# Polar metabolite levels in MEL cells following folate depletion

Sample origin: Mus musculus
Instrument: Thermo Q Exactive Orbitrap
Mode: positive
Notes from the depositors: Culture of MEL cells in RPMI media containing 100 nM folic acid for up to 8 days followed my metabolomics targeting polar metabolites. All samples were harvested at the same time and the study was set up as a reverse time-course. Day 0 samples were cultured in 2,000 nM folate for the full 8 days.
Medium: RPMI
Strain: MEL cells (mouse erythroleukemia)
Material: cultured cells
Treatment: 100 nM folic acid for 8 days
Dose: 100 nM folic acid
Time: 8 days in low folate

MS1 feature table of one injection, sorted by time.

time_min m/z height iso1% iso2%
19.22 960.257 1.2e5 - -
19.22 275.032 1.2e5 - -
19.22 560.357 1.2e5 - -
19.22 526.830 9.7e4 - -
19.22 316.188 7.8e4 - -
19.22 261.130 7.3e4 - -
19.22 524.836 6.7e4 - -
19.22 394.366 6.0e4 - -
19.24 466.841 6.4e5 - -
19.24 354.895 6.2e5 - -
19.24 656.801 5.7e5 - -
19.24 594.802 5.0e5 - -
19.24 297.921 4.9e5 - -
19.24 320.904 4.9e5 - -
19.24 897.755 3.9e5 - -
19.24 677.812 3.8e5 - -
19.24 404.886 3.7e5 - -
19.24 728.321 3.3e5 57 -
19.24 823.795 3.3e5 - -
19.24 666.321 3.1e5 - -
19.24 815.747 2.9e5 - -
19.24 317.916 2.7e5 - -
19.24 128.962 2.6e5 - -
19.24 837.727 2.5e5 - -
19.24 102.974 2.4e5 - -
19.24 644.840 2.3e5 - -
19.24 91.743 2.0e5 - -
19.24 686.830 1.7e5 - -
19.24 540.348 1.6e5 - -
19.24 593.330 1.6e5 - -
19.24 532.832 1.6e5 - -
19.24 498.830 1.4e5 - -
19.24 414.849 1.2e5 - -
19.24 400.903 9.5e4 - -
19.24 158.154 9.1e4 - -
19.24 274.786 7.7e4 - -
19.24 296.050 5.9e4 - -
19.27 778.829 5.1e5 - -
19.27 939.747 2.6e5 - -
19.27 582.839 1.3e5 - -
19.27 537.874 1.2e5 - -
19.27 300.645 9.6e4 - -
19.27 116.107 9.3e4 - -
19.27 398.872 7.9e4 - -
19.27 467.858 6.5e4 - -
19.29 128.914 5.0e5 - -
19.29 517.864 4.9e5 - -
19.29 475.873 2.2e5 - -
19.29 371.882 1.9e5 - -
19.29 436.356 1.4e5 63 -
19.29 518.365 1.1e5 - -
19.29 440.829 7.0e4 - -
19.29 275.029 5.6e4 - -
19.29 340.899 6.7e4 - -
19.31 168.938 3.0e5 - -
19.31 212.032 2.7e5 - -
19.31 907.276 1.8e5 - -
19.31 393.290 1.6e5 - -
19.31 805.760 1.2e5 - -
19.31 803.284 1.2e5 - -
19.31 562.330 1.2e5 - -
19.31 467.843 1.1e5 - -
19.31 319.894 1.1e5 - -
19.31 378.905 1.1e5 - -
19.31 885.795 1.0e5 - -
19.31 73.196 9.4e4 - -
19.31 70.754 9.0e4 - -
19.31 500.330 8.6e4 - -
19.31 433.882 7.9e4 - -
19.31 261.120 7.6e4 - -
19.31 256.058 7.3e4 - -
19.31 446.804 5.8e4 - -
19.31 268.917 5.6e4 - -
19.31 316.905 5.6e4 - -
19.31 440.879 5.6e4 - -
19.34 484.843 1.9e5 - -
19.34 374.857 1.4e5 - -
19.34 678.783 1.2e5 - -
19.34 761.293 1.1e5 - -
19.34 234.821 1.1e5 - -
19.34 318.919 9.7e4 - -
19.34 524.836 9.4e4 - -
19.34 531.815 8.9e4 - -
19.34 360.922 7.5e4 - -
19.34 332.868 6.1e4 - -
19.34 292.141 5.9e4 - -
19.34 414.374 5.9e4 - -
19.36 274.897 3.5e5 - -
19.36 168.940 2.6e5 - -
19.36 926.783 1.9e5 - -
19.36 234.933 1.8e5 - -
19.36 128.904 1.8e5 - -
19.36 593.806 1.1e5 - -
19.36 173.078 9.8e4 - -
19.36 414.269 8.2e4 - -
19.36 292.908 8.0e4 - -
19.36 529.357 7.5e4 - -
19.36 772.284 7.3e4 - -
19.36 718.831 7.2e4 - -
19.38 128.993 3.7e5 - -
19.38 582.273 1.9e5 - -
19.38 217.104 1.0e5 - -
19.38 261.130 7.5e4 - -
19.38 462.861 5.7e4 - -
19.41 128.960 4.8e5 - -
19.41 484.895 4.7e5 9 -
19.41 551.812 1.2e5 - -
19.41 263.146 8.6e4 - -
19.41 866.725 8.4e4 - -
19.41 358.881 7.8e4 - -
19.41 498.858 7.8e4 - -
19.43 162.953 2.2e5 - -
19.46 202.922 3.2e5 - -
19.46 162.929 2.2e5 - -
19.46 129.002 1.0e5 - -
19.46 128.965 1.0e5 - -
19.46 274.926 9.4e4 - -
19.46 478.835 6.5e4 - -
19.50 274.898 7.1e4 - -
19.53 136.950 8.0e4 - -
19.53 589.824 5.5e4 - -
19.55 652.765 8.1e4 - -
19.55 336.871 5.8e4 - -
19.58 418.856 3.1e5 - -
19.58 502.812 2.1e5 5 10
19.58 568.784 1.9e5 - -
19.58 542.857 1.9e5 12 10
19.58 564.839 1.1e5 - -
19.58 586.820 1.0e5 - -
19.58 608.776 8.3e4 - -
19.58 630.783 8.0e4 - -
19.58 674.747 7.8e4 - -
19.58 692.784 7.3e4 - -
19.58 714.766 6.1e4 - -
19.58 144.933 6.0e4 - -
19.58 462.820 3.7e5 3 9
19.58 480.856 1.6e5 - -
19.58 524.820 1.2e5 - -
19.60 396.848 5.7e5 5 -
19.60 440.838 2.4e5 - -
19.60 268.902 2.3e5 - -
19.60 396.874 1.9e5 - -
19.60 502.838 1.4e5 - -
19.60 608.802 1.1e5 - -
19.60 648.820 7.7e4 - -
19.60 732.801 6.4e4 - -
19.60 394.853 6.1e4 - -
19.60 328.881 6.0e4 - -
19.60 730.741 5.6e4 - -
19.60 312.892 4.9e5 - -
19.62 224.912 2.2e5 - -
19.62 228.909 1.3e5 - -
19.62 518.787 1.0e5 - -
19.62 584.758 9.7e4 - -
19.62 374.892 6.7e4 - -
19.62 646.758 6.2e4 - -
19.62 540.794 6.1e4 - -
19.62 562.776 6.1e4 - -
19.62 580.812 5.5e4 - -
19.63 518.812 6.7e4 - -
19.65 94.930 6.7e5 - -
19.65 372.829 5.0e5 4 14
19.65 412.822 3.0e5 3 15
19.65 478.794 2.7e5 - -
19.65 434.830 1.5e5 - -
19.65 558.831 1.3e5 - -
19.65 222.917 1.3e5 - -
19.65 456.812 1.2e5 - -
19.65 412.848 1.2e5 - -
19.65 496.830 1.2e5 - -
19.65 218.896 1.1e5 - -
19.65 600.733 8.1e4 - -
19.65 500.869 7.9e4 - -
19.65 290.910 7.5e4 - -
19.65 534.761 6.8e4 - -
19.65 399.250 6.5e4 - -
19.65 284.867 5.5e4 - -
19.65 350.848 4.1e5 - -
19.65 291.640 1.3e5 24 -
19.67 196.938 6.8e4 - -
19.67 352.845 6.6e4 - -
19.67 596.787 6.3e4 - -
19.67 240.886 5.7e4 - -
19.68 428.796 2.0e5 - -
19.68 494.768 1.6e5 - -
19.68 284.876 9.0e4 - -
19.68 472.786 7.8e4 - -
19.70 322.832 7.1e5 - -
19.70 388.804 3.2e5 - -
19.70 328.866 3.2e5 - -
19.70 510.742 1.6e5 - -
19.70 428.822 1.5e5 - -
19.70 160.894 1.4e5 - -
19.70 444.771 1.4e5 - -
19.70 450.804 1.3e5 - -
19.70 324.830 1.3e5 - -
19.70 574.805 1.2e5 - -
19.70 612.760 9.2e4 - -
19.70 488.760 9.0e4 - -
19.70 512.805 8.9e4 - -
19.70 390.801 6.5e4 - -
19.70 534.786 6.5e4 - -
19.70 304.862 5.9e4 - -
19.70 550.760 5.8e4 - -
19.70 712.716 5.8e4 - -
19.72 80.954 2.1e5 - -
19.72 244.883 1.4e5 - -
19.72 144.934 8.9e4 - -
19.75 366.822 3.3e5 4 21
19.75 156.945 1.9e5 - -
19.75 234.869 8.1e4 - -
19.75 404.777 2.4e5 3 33
19.75 466.778 1.2e5 - -
19.75 460.745 1.1e5 - -
19.75 526.716 9.9e4 - -
19.75 528.778 9.6e4 - -
19.77 338.806 6.8e5 2 -
19.77 382.795 6.0e5 5 -
19.77 344.840 4.4e5 5 23
19.77 420.751 2.9e5 - -
19.77 444.796 2.8e5 - -
19.77 482.752 1.9e5 - -
19.77 590.779 1.4e5 - -
19.77 164.898 1.3e5 - -
19.77 542.690 1.2e5 - -
19.77 320.836 1.1e5 - -
19.77 628.734 1.1e5 - -
19.77 504.735 1.1e5 - -
19.77 608.751 1.1e5 - -
19.77 178.903 1.0e5 - -
19.77 306.883 9.7e4 - -
19.77 484.750 8.8e4 - -
19.77 506.796 8.2e4 - -
19.77 566.733 6.9e4 - -
19.77 226.180 6.3e4 - -
19.77 406.840 6.2e4 - -
19.77 316.815 6.0e4 - -
19.77 728.689 5.9e4 - -
19.77 766.644 5.6e4 - -
19.77 462.742 5.5e4 - -
19.78 544.753 1.8e5 5 36
19.80 238.891 1.8e5 - -
19.80 744.664 1.1e5 - -
19.80 476.718 9.2e4 - -
19.80 220.864 6.9e4 - -
19.80 522.706 6.1e4 - -
19.80 384.793 1.6e5 - -
19.80 520.709 1.3e5 - -
19.80 422.749 1.1e5 - -
19.80 446.794 7.9e4 - -
19.82 606.753 2.4e5 - -
19.82 340.803 2.0e5 - -
19.82 644.709 1.8e5 - -
19.82 582.708 1.1e5 - -
19.82 558.663 1.1e5 - -
19.82 682.663 8.5e4 - -
19.82 478.716 5.6e4 - -
19.84 646.706 8.4e4 - -
19.84 620.663 6.7e4 - -
19.85 302.809 1.1e5 - -
19.87 522.770 2.2e5 9 38
19.87 422.814 1.8e5 - -
19.87 722.681 6.8e4 - -
19.87 588.690 5.7e4 - -
19.87 436.725 3.8e5 - -
19.87 536.683 1.8e5 - -
19.89 460.770 5.9e5 - -
19.89 622.726 4.6e5 - -
19.89 660.682 3.6e5 - -
19.89 498.726 3.5e5 10 39
19.89 322.858 3.3e5 - -
19.89 400.767 3.1e5 - -
19.89 624.724 2.5e5 - -
19.89 798.594 1.7e5 - -
19.89 438.723 1.5e5 - -
19.89 179.877 1.4e5 - -
19.89 636.638 1.4e5 - -
19.89 574.637 1.2e5 - -
19.89 280.827 1.2e5 - -
19.89 176.812 9.9e4 - -
19.89 538.681 9.2e4 - -
19.89 782.620 8.5e4 - -
19.89 125.107 6.5e4 - -
19.89 838.546 5.9e4 - -
19.92 560.726 3.7e5 - -
19.92 178.880 3.1e5 - -
19.92 176.883 2.9e5 - -
19.92 176.882 2.2e5 - -
19.92 598.682 1.7e5 - -
19.92 176.864 1.4e5 - -
19.92 762.636 1.3e5 - -
19.92 600.680 1.2e5 - -
19.92 492.692 1.1e5 - -
19.92 800.592 9.7e4 - -
19.92 642.697 9.4e4 - -
19.92 576.636 8.4e4 - -
19.92 324.855 8.2e4 - -
19.92 94.933 8.0e4 - -
19.92 860.593 7.9e4 - -
19.92 424.812 6.2e4 - -
19.92 315.790 1.2e5 - -
19.94 638.700 7.5e5 8 50
19.94 438.788 6.9e5 6 34
19.94 478.742 4.7e5 7 -
19.94 462.768 2.4e5 - -
19.94 552.656 1.9e5 - -
19.94 380.783 1.6e5 - -
19.94 236.838 1.4e5 - -
19.94 698.637 1.2e5 - -
19.94 554.653 1.1e5 - -
19.94 280.844 8.3e4 - -
19.94 700.637 7.7e4 - -
19.94 836.548 7.4e4 - -
19.94 518.697 6.2e4 - -
19.94 416.741 4.6e5 - -
19.96 177.879 6.1e5 - -
19.96 372.751 4.1e5 2 18
19.96 578.698 3.2e5 - -
19.96 452.699 2.8e5 8 49
19.96 678.654 2.7e5 - -
19.96 318.783 2.3e5 - -
19.96 760.638 1.8e5 - -
19.96 662.680 1.6e5 - -
19.96 562.724 1.5e5 - -
19.96 738.656 1.5e5 - -
19.96 714.612 1.4e5 - -
19.96 652.611 1.1e5 - -
19.96 176.938 1.0e5 - -
19.96 680.654 1.0e5 - -
19.96 418.756 1.0e5 - -
19.96 752.567 8.5e4 - -
19.96 508.666 8.1e4 - -
19.96 180.877 7.9e4 - -
19.96 900.547 6.8e4 - -
19.96 780.610 6.7e4 - -
19.96 898.550 6.0e4 - -
19.96 176.954 5.9e4 - -
19.96 862.591 5.8e4 - -
19.99 340.829 4.3e5 - -
19.99 238.875 2.1e5 - -
19.99 480.740 9.9e4 - -
19.99 590.611 9.8e4 - -
19.99 277.835 9.8e4 - -
19.99 332.789 9.8e4 - -
19.99 716.610 9.4e4 - -
19.99 878.566 8.6e4 - -
19.99 740.655 7.8e4 - -
19.99 98.926 7.6e4 - -
19.99 176.889 6.6e4 - -
19.99 210.875 5.8e4 - -
19.99 510.663 5.7e4 - -
19.99 176.860 5.6e4 - -
19.99 429.240 9.3e4 27 -
20.01 576.700 5.4e5 12 -
20.01 676.655 4.2e5 18 -
20.01 176.868 4.1e5 - -
20.01 538.745 3.5e5 9 49
20.01 172.919 3.2e5 - -
20.01 176.869 3.1e5 - -
20.01 336.810 2.7e5 - -
20.01 614.655 2.2e5 - -
20.01 776.612 1.8e5 - -
20.01 778.611 1.4e5 - -
20.01 616.653 1.4e5 - -
20.01 814.568 1.3e5 - -
20.01 876.569 1.1e5 - -
20.01 94.926 9.2e4 - -
20.01 816.566 9.1e4 - -
20.01 736.593 8.1e4 - -
20.01 592.609 8.0e4 - -
20.01 654.609 7.9e4 - -
20.01 233.845 6.8e4 - -
20.01 754.565 6.6e4 - -
20.01 852.521 6.0e4 - -
20.01 916.521 5.7e4 - -
20.02 254.865 3.0e5 - -
20.04 514.700 3.7e5 15 55
20.04 198.899 2.7e5 - -
20.04 140.917 1.7e5 - -
20.04 418.740 9.5e4 - -
20.04 494.690 8.6e4 11 -
20.04 838.611 8.6e4 - -
20.04 256.863 8.5e4 - -
20.06 243.980 3.0e5 - -
20.06 176.883 2.4e5 - -
20.06 194.877 2.3e5 - -
20.06 112.112 2.2e5 - -
20.06 156.042 1.7e5 - -
20.06 250.843 1.6e5 - -
20.06 582.272 1.3e5 - -
20.06 198.923 1.2e5 - -
20.06 232.040 1.1e5 - -
20.06 332.162 1.0e5 - -
20.06 176.886 9.6e4 - -
20.06 277.094 8.8e4 - -
20.06 100.112 7.5e4 - -
20.06 228.886 5.8e4 - -
20.08 216.909 6.3e4 - -
20.11 176.814 6.8e4 - -
20.26 112.931 7.6e4 - -
